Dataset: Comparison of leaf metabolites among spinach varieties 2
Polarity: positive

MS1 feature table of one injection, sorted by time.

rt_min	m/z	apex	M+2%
0.12	540.613	1.7e4	-
0.12	614.241	1.0e4	-
0.62	308.001	2.3e4	-
0.62	309.998	2.2e4	25
0.62	1360.758	1.7e4	-
0.62	552.803	1.6e4	-
0.62	540.947	1.6e4	-
0.62	405.207	1.6e4	-
0.62	921.324	1.2e4	-
1.08	308.001	1.7e4	93
1.08	614.248	1.1e4	-
1.08	1080.214	1.0e4	-
1.15	236.184	1.0e4	-
1.45	691.021	1.1e4	-
1.45	614.250	1.1e4	-
2.00	309.998	2.4e4	25
2.00	810.386	2.0e4	-
2.00	308.001	1.9e4	-
2.00	540.614	1.5e4	-
2.00	1114.549	1.5e4	-
2.00	405.207	1.3e4	-
2.00	1362.260	1.3e4	-
2.00	691.031	1.1e4	-
2.00	614.248	1.1e4	-
2.00	812.420	1.0e4	-
2.00	405.458	1.0e4	-
4.12	308.001	1.1e4	-
4.12	309.998	1.0e4	-
6.20	691.048	3.1e4	-
6.20	614.268	2.8e4	-
6.20	425.273	1.1e4	-
6.23	394.873	2.4e4	-
6.23	425.247	2.2e4	-
6.26	540.945	1.0e4	-
6.32	249.206	1.1e4	-
6.38	223.514	3.7e4	-
6.38	1105.613	3.1e4	-
6.41	327.682	3.6e4	-
6.41	327.676	3.0e4	-
6.41	223.519	2.7e4	-
6.44	163.846	2.0e4	-
6.47	327.696	3.3e4	-
6.50	502.606	3.0e4	-
6.56	394.908	3.7e4	-
6.59	493.117	3.7e4	-
6.59	235.181	2.6e4	-
6.62	497.111	1.5e4	-
6.62	352.260	1.1e4	-
6.65	552.825	2.7e4	-
6.65	502.570	2.2e4	-
6.65	1105.602	1.8e4	-
6.65	614.232	1.5e4	-
6.67	543.133	3.5e4	-
6.67	1382.020	3.4e4	-
6.67	1105.635	2.9e4	-
6.67	460.695	2.8e4	-
6.67	368.560	2.7e4	-
6.67	505.177	1.9e4	-
6.70	343.124	3.7e4	-
6.70	1044.378	2.7e4	-
6.70	425.256	2.1e4	-
6.70	522.203	1.3e4	-
6.70	345.522	1.1e4	-
6.74	783.216	1.8e4	-
6.74	1407.421	1.6e4	-
6.82	691.030	3.6e4	-
6.82	460.693	1.9e4	-
6.82	981.470	1.8e4	-
6.85	691.043	2.5e4	-
6.85	614.264	2.2e4	-
6.85	138.055	1.2e4	-
6.85	179.868	1.1e4	-
6.88	691.022	3.5e4	-
6.88	789.735	2.8e4	-
6.88	746.328	2.6e4	-
6.88	921.351	2.1e4	-
6.88	394.874	1.8e4	-
6.88	425.248	1.6e4	-
6.88	487.070	1.6e4	-
6.88	359.733	1.5e4	-
6.88	368.551	1.3e4	-
6.88	460.685	1.2e4	-
6.91	394.880	2.8e4	-
6.91	677.180	1.7e4	-
6.91	425.255	1.6e4	-
6.93	540.612	2.6e4	-
6.93	1140.652	1.7e4	-
6.93	460.688	1.4e4	-
6.93	225.061	1.1e4	-
6.96	242.088	2.3e4	-
6.98	306.049	1.5e4	-
7.01	249.206	1.6e4	-
7.01	242.087	1.1e4	-
7.04	726.360	2.9e4	-
7.04	551.352	1.1e4	-
7.06	346.161	1.3e4	-
7.09	540.947	3.3e4	-
7.12	812.420	1.5e4	-
7.14	394.903	3.2e4	-
7.14	460.715	2.9e4	-
7.17	502.590	3.6e4	-
7.17	460.706	3.4e4	-
7.17	394.888	3.0e4	-
7.17	425.263	2.7e4	-
7.17	539.595	2.5e4	-
7.17	269.802	2.3e4	-
7.17	359.729	2.0e4	-
7.17	368.563	1.9e4	-
7.17	345.535	1.8e4	-
7.17	327.700	1.3e4	-
7.17	327.697	1.1e4	-
7.17	425.288	1.1e4	-
7.19	552.866	3.7e4	-
7.19	308.082	3.6e4	-
7.19	377.042	3.4e4	-
7.19	394.909	3.1e4	-
7.19	327.692	1.8e4	-
7.19	394.898	1.6e4	-
7.19	127.333	1.1e4	-
7.19	236.184	1.1e4	-
7.22	425.279	2.9e4	-
7.22	379.039	2.6e4	-
7.22	342.140	2.0e4	-
7.22	368.571	1.9e4	-
7.22	614.306	1.2e4	-
7.22	223.513	1.1e4	-
7.25	502.604	2.9e4	-
7.25	460.722	2.7e4	-
7.25	541.280	1.9e4	-
7.25	368.583	1.8e4	-
7.25	1218.773	1.7e4	-
7.25	327.689	1.6e4	-
7.25	163.847	1.1e4	-
7.28	425.267	3.2e4	-
7.28	368.567	2.5e4	-
7.28	366.285	2.1e4	-
7.28	215.842	2.1e4	-
7.28	359.730	2.0e4	-
7.28	179.868	1.7e4	-
7.28	215.841	1.6e4	-
7.28	159.113	1.5e4	-
7.28	1079.185	1.4e4	-
7.28	381.036	1.4e4	-
7.28	539.619	1.2e4	-
7.28	378.030	1.1e4	-
7.31	269.805	1.7e4	-
7.31	539.583	1.6e4	-
7.31	215.843	1.5e4	-
7.31	269.800	1.4e4	-
7.34	1382.042	3.3e4	-
7.34	539.601	2.5e4	-
7.34	425.270	2.1e4	-
7.34	359.738	1.9e4	-
7.37	921.383	3.1e4	-
7.39	502.582	3.3e4	-
7.39	359.736	1.9e4	-
7.42	460.700	2.5e4	-
7.42	551.351	1.4e4	-
7.47	829.893	1.1e4	-
7.50	614.285	3.7e4	-
7.50	1105.676	2.5e4	-
7.50	425.275	2.2e4	-
7.50	154.174	1.3e4	-
7.50	691.093	1.1e4	-
7.53	249.207	2.0e4	-
7.53	425.282	1.2e4	-
7.56	263.017	1.4e4	-
7.56	345.532	1.3e4	-
7.58	1139.650	2.7e4	-
7.58	609.266	1.2e4	-
7.61	921.405	2.2e4	-
7.61	812.418	1.7e4	-
7.64	345.538	1.1e4	-
7.67	495.115	1.2e4	-
7.70	552.830	2.0e4	-
7.70	1105.644	1.8e4	-
7.70	921.377	1.6e4	-
7.70	460.697	1.5e4	-
7.72	539.591	1.4e4	-
7.75	541.281	1.5e4	-
7.78	921.391	1.9e4	-
7.81	614.287	1.9e4	-
7.81	552.860	1.6e4	-
7.81	460.720	1.2e4	-
7.81	294.264	1.0e4	-
7.87	502.572	1.0e4	-
7.90	551.352	1.4e4	-
7.93	1103.699	1.4e4	-
7.96	614.245	2.3e4	-
7.96	552.820	1.9e4	-
7.96	502.566	1.4e4	-
8.02	789.757	2.1e4	-
8.05	614.261	2.5e4	-
8.05	394.886	2.0e4	-
8.05	460.699	1.5e4	-
8.05	368.561	1.3e4	-
8.11	614.242	2.3e4	-
8.11	691.023	2.3e4	-
8.11	552.820	2.0e4	-
8.14	541.281	1.6e4	-
